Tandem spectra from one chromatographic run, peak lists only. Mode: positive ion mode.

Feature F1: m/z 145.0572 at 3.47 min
dominant, over 60%: m/z 89.0190, 145.0579
minor, 5 to 25%: m/z 83.0097, 83.0466, 97.0189, 101.0135, 103.0283, 109.0514, 115.0229
trace, up to 5%: m/z 125.0404

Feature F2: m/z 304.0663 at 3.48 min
dominant, over 60%: m/z 304.0669
minor, 5 to 25%: m/z 136.0290, 165.0150, 177.0152, 203.9846, 204.9966, 208.0510, 236.9932, 248.0265, 261.0321

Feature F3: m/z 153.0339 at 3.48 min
dominant, over 60%: m/z 153.0344
major, 25 to 60%: m/z 123.0359, 135.0320
minor, 5 to 25%: m/z 79.0180, 97.9448, 110.8549, 115.9480, 125.0094, 138.0087, 138.9554

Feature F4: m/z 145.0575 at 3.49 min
dominant, over 60%: m/z 89.0182, 145.0580
minor, 5 to 25%: m/z 87.0042, 97.0190, 103.0300, 103.9626, 109.0449, 114.9940, 127.0537
trace, up to 5%: m/z 118.9650

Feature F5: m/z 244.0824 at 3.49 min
dominant, over 60%: m/z 118.0334
major, 25 to 60%: m/z 120.0249, 154.0033, 217.0383
minor, 5 to 25%: m/z 98.0141, 127.0544, 223.0102, 224.0293, 225.0338, 244.0799

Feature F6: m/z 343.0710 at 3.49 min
dominant, over 60%: m/z 86.0576, 118.0335
major, 25 to 60%: m/z 132.0410, 198.0625
minor, 5 to 25%: m/z 116.0173, 184.0511, 229.0541, 239.9740, 267.9523, 335.0007

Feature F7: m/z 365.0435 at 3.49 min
dominant, over 60%: m/z 148.0089, 365.0452
major, 25 to 60%: m/z 241.9754, 363.0073
minor, 5 to 25%: m/z 103.0082, 130.9899, 199.9811, 242.9809, 266.0196, 316.9647

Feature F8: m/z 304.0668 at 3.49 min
dominant, over 60%: m/z 304.0669
major, 25 to 60%: m/z 248.0278
minor, 5 to 25%: m/z 144.0164, 203.9932, 204.9962, 230.9913, 232.0011, 232.9989, 259.0183, 261.0329

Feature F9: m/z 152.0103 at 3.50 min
dominant, over 60%: m/z 123.0346, 129.0052, 135.0314, 138.0074
major, 25 to 60%: m/z 97.9440, 116.9924, 132.9991
minor, 5 to 25%: m/z 92.1252, 109.0520, 113.9884

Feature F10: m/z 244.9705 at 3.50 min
dominant, over 60%: m/z 244.9696
major, 25 to 60%: m/z 118.0347, 120.0275
minor, 5 to 25%: m/z 129.9603, 153.0006, 154.0045, 172.0371, 189.9818, 215.9922, 217.0405

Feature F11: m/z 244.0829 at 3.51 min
dominant, over 60%: m/z 120.0268
major, 25 to 60%: m/z 118.0320, 154.0074
minor, 5 to 25%: m/z 137.9949, 153.0083, 217.0363, 220.0332, 221.8148, 230.9994, 239.0148

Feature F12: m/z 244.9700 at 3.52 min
dominant, over 60%: m/z 244.9710
minor, 5 to 25%: m/z 120.0259
trace, up to 5%: m/z 98.0185, 121.0307, 143.9807, 150.9556, 154.0034, 158.9580, 200.8395, 218.9967

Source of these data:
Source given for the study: Escherichia coli
MS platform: maXis 4G
Preparation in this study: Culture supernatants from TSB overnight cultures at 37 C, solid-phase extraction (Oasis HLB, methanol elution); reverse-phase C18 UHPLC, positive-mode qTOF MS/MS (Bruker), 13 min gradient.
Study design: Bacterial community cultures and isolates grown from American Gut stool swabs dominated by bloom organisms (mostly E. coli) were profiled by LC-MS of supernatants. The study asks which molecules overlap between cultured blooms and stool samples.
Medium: tryptic soy broth
Extract: solid-phase extraction, methanol eluate
Material: culture supernatant
Dataset: AMG Bloom Attack
Repository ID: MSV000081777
